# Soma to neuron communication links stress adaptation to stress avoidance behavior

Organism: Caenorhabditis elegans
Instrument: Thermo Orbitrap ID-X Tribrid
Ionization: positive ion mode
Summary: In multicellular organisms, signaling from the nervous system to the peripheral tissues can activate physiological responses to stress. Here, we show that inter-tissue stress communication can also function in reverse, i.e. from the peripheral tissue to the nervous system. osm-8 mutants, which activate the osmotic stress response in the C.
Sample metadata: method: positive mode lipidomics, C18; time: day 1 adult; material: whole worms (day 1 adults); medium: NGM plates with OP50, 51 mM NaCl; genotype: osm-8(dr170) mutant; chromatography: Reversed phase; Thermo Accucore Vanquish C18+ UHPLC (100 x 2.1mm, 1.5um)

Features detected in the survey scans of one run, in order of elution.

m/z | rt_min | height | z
468.405 | 3.61 | 1.1e5 | -
760.475 | 3.61 | 1.0e5 | -
434.311 | 3.61 | 9.1e4 | -
604.361 | 3.64 | 7.2e5 | 1
447.310 | 3.64 | 6.6e5 | -
426.394 | 3.64 | 2.7e5 | -
748.475 | 3.64 | 2.6e5 | -
828.502 | 3.64 | 1.9e5 | -
712.455 | 3.64 | 1.6e5 | -
846.513 | 3.64 | 1.3e5 | -
867.520 | 3.64 | 1.3e5 | -
552.328 | 3.64 | 1.3e5 | -
514.410 | 3.64 | 1.2e5 | -
402.358 | 3.64 | 1.0e5 | -
540.029 | 3.66 | 8.8e5 | 3
844.541 | 3.66 | 6.9e5 | 1
674.439 | 3.66 | 5.9e5 | 1
563.364 | 3.66 | 5.6e5 | 3
868.533 | 3.66 | 4.3e5 | 1
636.425 | 3.66 | 3.1e5 | 1
874.523 | 3.66 | 1.7e5 | -
860.527 | 3.66 | 1.5e5 | -
826.486 | 3.66 | 1.2e5 | -
449.399 | 3.66 | 1.1e5 | -
788.471 | 3.66 | 1.1e5 | -
289.165 | 3.66 | 1.0e5 | -
409.367 | 3.66 | 1.0e5 | -
526.431 | 3.69 | 6.5e5 | 1
619.746 | 3.69 | 3.3e5 | 3
812.507 | 3.69 | 3.2e5 | -
381.336 | 3.69 | 2.7e5 | -
830.518 | 3.69 | 2.6e5 | -
929.617 | 3.69 | 2.5e5 | -
932.548 | 3.69 | 1.9e5 | -
566.345 | 3.69 | 1.8e5 | -
465.312 | 3.69 | 1.7e5 | -
784.476 | 3.69 | 1.7e5 | -
800.507 | 3.69 | 1.6e5 | -
870.512 | 3.69 | 1.6e5 | -
405.524 | 3.69 | 1.5e5 | -
914.539 | 3.69 | 1.5e5 | -
432.332 | 3.69 | 1.4e5 | -
600.468 | 3.69 | 1.3e5 | -
409.331 | 3.69 | 1.2e5 | -
526.446 | 3.69 | 1.1e5 | -
890.539 | 3.69 | 1.1e5 | -
377.236 | 3.69 | 9.6e4 | -
482.405 | 3.72 | 7.1e5 | 1
870.549 | 3.72 | 5.0e5 | 1
886.544 | 3.72 | 3.9e5 | -
256.263 | 3.72 | 3.0e5 | -
706.428 | 3.72 | 2.4e5 | -
438.394 | 3.72 | 2.3e5 | -
898.544 | 3.72 | 2.3e5 | 1
456.405 | 3.72 | 2.0e5 | -
754.421 | 3.72 | 2.0e5 | -
397.331 | 3.72 | 2.0e5 | -
816.502 | 3.72 | 1.4e5 | -
373.271 | 3.72 | 1.4e5 | -
762.454 | 3.72 | 1.4e5 | -
472.399 | 3.72 | 1.4e5 | -
423.347 | 3.72 | 1.1e5 | -
351.289 | 3.74 | 8.4e5 | 1
517.385 | 3.74 | 6.3e5 | -
710.395 | 3.74 | 6.2e5 | 1
396.347 | 3.74 | 4.2e5 | -
399.310 | 3.74 | 4.1e5 | -
315.232 | 3.74 | 3.5e5 | -
502.374 | 3.74 | 3.4e5 | -
850.522 | 3.74 | 3.3e5 | 1
774.969 | 3.74 | 2.7e5 | -
546.436 | 3.74 | 2.6e5 | -
842.517 | 3.74 | 2.5e5 | -
696.380 | 3.74 | 2.5e5 | -
368.316 | 3.74 | 2.0e5 | -
756.481 | 3.74 | 1.9e5 | -
890.516 | 3.74 | 1.9e5 | -
437.362 | 3.74 | 1.8e5 | -
500.431 | 3.74 | 1.7e5 | -
367.321 | 3.74 | 1.6e5 | -
903.542 | 3.74 | 1.6e5 | -
802.486 | 3.74 | 1.5e5 | -
514.447 | 3.74 | 1.5e5 | -
844.497 | 3.74 | 1.5e5 | -
349.310 | 3.74 | 1.4e5 | -
833.537 | 3.74 | 1.4e5 | -
253.216 | 3.74 | 1.4e5 | -
948.544 | 3.74 | 1.3e5 | -
873.532 | 3.74 | 1.1e5 | -
359.206 | 3.74 | 1.1e5 | -
438.379 | 3.77 | 7.3e5 | 1
814.523 | 3.77 | 4.7e5 | -
353.305 | 3.77 | 2.5e5 | -
866.517 | 3.77 | 2.1e5 | -
428.337 | 3.77 | 2.1e5 | -
363.238 | 3.77 | 2.0e5 | -
443.335 | 3.77 | 1.9e5 | -
484.436 | 3.77 | 1.8e5 | -
283.227 | 3.77 | 1.7e5 | -
874.544 | 3.77 | 1.4e5 | -
813.511 | 3.77 | 1.3e5 | -
556.457 | 3.77 | 1.2e5 | -
452.409 | 3.77 | 1.2e5 | -
554.478 | 3.77 | 1.2e5 | -
774.467 | 3.77 | 1.1e5 | -
315.253 | 3.79 | 8.8e5 | -
722.460 | 3.79 | 5.4e5 | -
638.403 | 3.79 | 5.1e5 | -
702.433 | 3.79 | 4.9e5 | 1
698.438 | 3.79 | 3.9e5 | 1
736.476 | 3.79 | 3.9e5 | -
492.368 | 3.79 | 3.7e5 | -
365.266 | 3.79 | 3.0e5 | -
265.252 | 3.79 | 2.5e5 | -
876.539 | 3.79 | 2.2e5 | -
320.258 | 3.79 | 2.0e5 | -
286.310 | 3.79 | 1.9e5 | -
469.292 | 3.79 | 1.8e5 | -
881.560 | 3.79 | 1.8e5 | 2
421.367 | 3.79 | 1.6e5 | -
831.521 | 3.79 | 1.4e5 | -
458.275 | 3.79 | 9.8e4 | -
338.342 | 3.82 | 7.5e5 | -
558.353 | 3.82 | 6.3e5 | -
592.360 | 3.82 | 4.4e5 | -
478.438 | 3.82 | 3.4e5 | -
321.242 | 3.82 | 3.0e5 | -
732.481 | 3.82 | 2.8e5 | -
728.450 | 3.82 | 2.3e5 | -
356.352 | 3.82 | 2.2e5 | -
744.481 | 3.82 | 2.0e5 | -
412.378 | 3.82 | 1.9e5 | -
904.554 | 3.82 | 1.7e5 | -
717.454 | 3.82 | 1.5e5 | -
394.331 | 3.82 | 1.4e5 | -
325.310 | 3.82 | 1.4e5 | -
716.551 | 3.82 | 1.3e5 | -
470.420 | 3.82 | 1.1e5 | -
720.445 | 3.82 | 1.0e5 | -
688.455 | 3.84 | 8.4e5 | 1
428.373 | 3.84 | 3.4e5 | -
427.264 | 3.84 | 3.3e5 | 3
656.390 | 3.84 | 2.7e5 | -
626.053 | 3.84 | 2.1e5 | 3
916.555 | 3.84 | 2.0e5 | 1
706.466 | 3.84 | 1.9e5 | -
786.491 | 3.84 | 1.4e5 | -
536.306 | 3.84 | 1.0e5 | -
730.465 | 3.87 | 6.4e5 | 1
407.256 | 3.87 | 5.8e5 | -
692.449 | 3.87 | 3.9e5 | -
470.324 | 3.87 | 3.7e5 | -
354.337 | 3.87 | 3.0e5 | -
704.450 | 3.87 | 2.8e5 | 1
856.534 | 3.87 | 2.6e5 | 1
644.392 | 3.87 | 2.1e5 | -
900.559 | 3.87 | 1.9e5 | -
672.525 | 3.87 | 1.8e5 | -
694.429 | 3.87 | 1.6e5 | -
788.507 | 3.87 | 1.5e5 | -
370.254 | 3.87 | 1.3e5 | -
1023.150 | 3.87 | 1.1e5 | 2
838.523 | 3.89 | 3.5e5 | 1
796.987 | 3.89 | 3.0e5 | 2
299.258 | 3.89 | 2.9e5 | -
650.439 | 3.89 | 2.8e5 | 1
938.576 | 3.89 | 2.7e5 | 2
888.562 | 3.89 | 2.4e5 | 2
690.394 | 3.89 | 2.1e5 | -
802.523 | 3.89 | 1.4e5 | -
847.552 | 3.89 | 1.3e5 | -
339.326 | 3.89 | 1.2e5 | -
350.326 | 3.89 | 1.2e5 | -
315.180 | 3.89 | 1.0e5 | -
502.337 | 3.89 | 9.0e4 | -
444.405 | 3.92 | 5.9e5 | -
1069.681 | 3.92 | 4.7e5 | -
535.344 | 3.92 | 4.5e5 | 1
826.523 | 3.92 | 2.7e5 | -
628.499 | 3.92 | 2.6e5 | -
664.456 | 3.92 | 2.4e5 | -
423.383 | 3.92 | 1.8e5 | -
522.317 | 3.92 | 1.7e5 | -
354.345 | 3.92 | 1.3e5 | -
592.715 | 3.92 | 1.3e5 | 3
862.543 | 3.92 | 1.1e5 | -
488.321 | 3.92 | 1.0e5 | -
818.518 | 3.92 | 9.4e4 | -
854.003 | 3.94 | 3.9e5 | 2
803.995 | 3.94 | 3.1e5 | 2
270.279 | 3.94 | 1.8e5 | -
498.452 | 3.94 | 1.7e5 | -
973.141 | 3.94 | 1.4e5 | 2
569.671 | 3.94 | 1.2e5 | 3
812.543 | 3.94 | 1.1e5 | -
510.451 | 3.94 | 1.1e5 | -
454.425 | 3.94 | 1.0e5 | -
374.290 | 3.94 | 9.4e4 | -
474.342 | 3.94 | 9.1e4 | -
986.633 | 3.97 | 4.6e5 | -
657.757 | 3.97 | 3.8e5 | 3
584.473 | 3.97 | 3.8e5 | 1
1071.207 | 3.97 | 2.4e5 | -
714.139 | 3.97 | 2.2e5 | -
858.550 | 3.97 | 1.7e5 | 1
714.808 | 3.97 | 1.4e5 | -
607.379 | 3.97 | 1.2e5 | -
675.443 | 3.97 | 1.1e5 | -
365.341 | 3.97 | 1.1e5 | -
676.418 | 3.99 | 6.3e5 | 1
714.471 | 3.99 | 4.7e5 | -
592.397 | 3.99 | 2.9e5 | -
678.435 | 3.99 | 2.8e5 | -
832.534 | 3.99 | 2.2e5 | 1
762.491 | 3.99 | 2.0e5 | -
371.101 | 3.99 | 1.7e5 | -
512.467 | 3.99 | 1.6e5 | -
703.474 | 3.99 | 1.4e5 | -
817.542 | 3.99 | 1.4e5 | -
269.139 | 3.99 | 1.3e5 | -
712.454 | 4.02 | 5.0e5 | 1
540.447 | 4.02 | 4.4e5 | 1
622.408 | 4.02 | 3.9e5 | 1
508.339 | 4.02 | 3.2e5 | -
510.346 | 4.02 | 2.4e5 | -
632.392 | 4.02 | 1.8e5 | -
776.507 | 4.02 | 1.7e5 | -
784.512 | 4.02 | 1.5e5 | -
827.527 | 4.02 | 1.5e5 | -
882.548 | 4.02 | 1.4e5 | -
790.523 | 4.02 | 1.3e5 | -
481.425 | 4.02 | 9.7e4 | -
528.462 | 4.02 | 9.1e4 | -
353.341 | 4.05 | 5.2e5 | -
550.387 | 4.05 | 4.9e5 | -
468.441 | 4.05 | 1.6e5 | -
892.532 | 4.05 | 1.4e5 | -
951.129 | 4.07 | 7.6e5 | 2
854.554 | 4.07 | 4.8e5 | -
618.376 | 4.07 | 3.9e5 | 1
726.470 | 4.07 | 3.6e5 | -
566.344 | 4.07 | 1.7e5 | -
885.568 | 4.07 | 1.1e5 | -
852.538 | 4.10 | 7.4e5 | 1
501.342 | 4.10 | 7.1e5 | -
634.422 | 4.10 | 5.8e5 | 3
431.337 | 4.10 | 5.3e5 | -
441.321 | 4.10 | 5.2e5 | -
454.330 | 4.10 | 5.2e5 | -
496.421 | 4.10 | 5.1e5 | 1
384.347 | 4.10 | 3.4e5 | -
476.320 | 4.10 | 2.8e5 | -
602.463 | 4.10 | 2.8e5 | -
381.300 | 4.10 | 2.7e5 | -
544.385 | 4.10 | 2.4e5 | -
815.526 | 4.10 | 2.4e5 | -
440.410 | 4.10 | 2.3e5 | -
560.416 | 4.10 | 2.2e5 | -
476.068 | 4.10 | 1.9e5 | 2
715.474 | 4.10 | 1.9e5 | -
574.431 | 4.10 | 1.7e5 | -
835.531 | 4.10 | 1.5e5 | -
1069.682 | 4.12 | 4.8e5 | -
476.394 | 4.12 | 4.7e5 | -
816.539 | 4.12 | 3.2e5 | -
872.563 | 4.12 | 2.4e5 | 1
347.226 | 4.12 | 1.5e5 | -
295.299 | 4.12 | 1.1e5 | -
357.191 | 4.12 | 1.1e5 | -
832.570 | 4.12 | 1.0e5 | -
311.222 | 4.12 | 9.2e4 | -
874.522 | 4.12 | 8.8e4 | -
877.542 | 4.12 | 8.7e4 | -
700.455 | 4.15 | 7.2e5 | 1
452.394 | 4.15 | 4.6e5 | 1
772.512 | 4.15 | 2.6e5 | 1
728.486 | 4.15 | 2.0e5 | -
580.360 | 4.15 | 2.0e5 | -
770.496 | 4.15 | 1.7e5 | -
457.350 | 4.15 | 1.4e5 | -
255.195 | 4.15 | 1.2e5 | -
398.363 | 4.15 | 1.1e5 | -
777.162 | 4.15 | 1.1e5 | -
900.534 | 4.17 | 7.5e5 | 1
1133.721 | 4.17 | 4.1e5 | 1
450.771 | 4.17 | 3.3e5 | -
567.364 | 4.17 | 3.1e5 | -
855.557 | 4.17 | 2.5e5 | -
720.446 | 4.17 | 1.8e5 | 3
526.483 | 4.17 | 1.3e5 | -
844.570 | 4.17 | 1.3e5 | -
388.342 | 4.20 | 5.6e5 | -
858.527 | 4.20 | 3.6e5 | 1
840.517 | 4.20 | 3.5e5 | 1
509.344 | 4.20 | 3.1e5 | -
716.486 | 4.20 | 2.2e5 | -
804.538 | 4.20 | 1.8e5 | 1
616.367 | 4.20 | 1.7e5 | -
1080.166 | 4.20 | 1.6e5 | 2
738.470 | 4.20 | 1.2e5 | -
472.436 | 4.20 | 1.1e5 | -
846.549 | 4.22 | 3.2e5 | -
408.368 | 4.22 | 3.1e5 | -
750.491 | 4.22 | 2.3e5 | -
504.389 | 4.22 | 2.1e5 | -
395.352 | 4.22 | 1.9e5 | -
391.342 | 4.22 | 1.7e5 | -
860.565 | 4.22 | 1.7e5 | 1
276.180 | 4.22 | 1.3e5 | -
496.435 | 4.22 | 1.2e5 | -
433.781 | 4.25 | 1.7e5 | -
841.542 | 4.25 | 1.6e5 | -
521.657 | 4.27 | 6.1e5 | 3
702.470 | 4.27 | 3.6e5 | 1
758.497 | 4.27 | 1.7e5 | 1
878.555 | 4.27 | 1.3e5 | -
335.189 | 4.27 | 1.1e5 | -
606.376 | 4.30 | 5.2e5 | 1
814.559 | 4.30 | 2.5e5 | 1
939.078 | 4.30 | 1.8e5 | -
538.387 | 4.30 | 1.7e5 | -
704.487 | 4.30 | 1.6e5 | -
1081.169 | 4.30 | 1.5e5 | -
331.206 | 4.30 | 1.5e5 | -
828.538 | 4.32 | 4.4e5 | 1
830.554 | 4.32 | 3.8e5 | 1
690.470 | 4.32 | 3.6e5 | 1
842.554 | 4.32 | 3.3e5 | 1
752.485 | 4.32 | 3.1e5 | -
834.528 | 4.32 | 2.2e5 | -
995.592 | 4.32 | 2.2e5 | 2
718.465 | 4.32 | 1.5e5 | -
379.357 | 4.32 | 1.5e5 | -
816.518 | 4.32 | 1.4e5 | -
708.444 | 4.32 | 1.3e5 | -
377.341 | 4.32 | 1.1e5 | -
796.512 | 4.35 | 3.4e5 | 1
398.399 | 4.35 | 3.1e5 | -
608.392 | 4.35 | 3.0e5 | -
840.538 | 4.35 | 2.9e5 | -
760.512 | 4.35 | 1.8e5 | -
1127.720 | 4.35 | 1.8e5 | -
658.408 | 4.35 | 1.6e5 | -
664.399 | 4.35 | 1.5e5 | -
364.343 | 4.35 | 1.3e5 | -
792.538 | 4.35 | 1.2e5 | -
687.776 | 4.35 | 1.1e5 | -
342.300 | 4.37 | 1.5e5 | -
1030.157 | 4.37 | 1.5e5 | 2
287.185 | 4.37 | 1.5e5 | -
746.494 | 4.37 | 1.2e5 | -
444.368 | 4.40 | 5.6e5 | -
654.332 | 4.40 | 3.5e5 | -
421.292 | 4.40 | 2.6e5 | -
486.415 | 4.40 | 1.7e5 | -
661.415 | 4.40 | 1.4e5 | -
858.584 | 4.40 | 1.2e5 | -
776.543 | 4.40 | 1.2e5 | -
902.575 | 4.40 | 1.1e5 | -
520.347 | 4.40 | 1.1e5 | -
798.492 | 4.40 | 9.9e4 | -
502.337 | 4.40 | 9.3e4 | -
496.340 | 4.42 | 3.4e5 | -
945.584 | 4.42 | 1.8e5 | 2
512.415 | 4.42 | 1.2e5 | -
790.523 | 4.42 | 1.1e5 | -
631.059 | 4.42 | 1.1e5 | -
687.107 | 4.42 | 1.0e5 | -
316.248 | 4.42 | 8.7e4 | -
822.527 | 4.45 | 1.7e5 | 1
839.526 | 4.45 | 1.3e5 | -
786.492 | 4.45 | 8.9e4 | -
786.528 | 4.47 | 3.6e5 | 1
884.564 | 4.47 | 2.1e5 | 1
431.384 | 4.47 | 1.9e5 | -
874.580 | 4.47 | 1.6e5 | 1
472.363 | 4.47 | 1.1e5 | -
716.486 | 4.47 | 1.0e5 | -
836.543 | 4.50 | 4.5e5 | 1
488.311 | 4.50 | 3.1e5 | -
510.436 | 4.50 | 2.1e5 | -
860.543 | 4.50 | 2.1e5 | 1
766.501 | 4.50 | 1.7e5 | -
646.407 | 4.50 | 1.3e5 | -
866.554 | 4.53 | 3.8e5 | -
371.305 | 4.53 | 2.5e5 | -
813.547 | 4.53 | 2.0e5 | -
886.579 | 4.53 | 1.4e5 | -
372.311 | 4.53 | 1.1e5 | -
825.546 | 4.53 | 9.8e4 | -
811.531 | 4.53 | 9.0e4 | -
802.559 | 4.55 | 5.0e5 | 1
856.569 | 4.55 | 3.2e5 | 1
740.486 | 4.55 | 1.7e5 | -
340.357 | 4.58 | 6.2e5 | 1
496.340 | 4.58 | 5.5e5 | -
490.327 | 4.58 | 4.5e5 | -
1092.718 | 4.58 | 3.5e5 | 2
547.113 | 4.58 | 2.0e5 | 2
353.305 | 4.58 | 1.8e5 | -
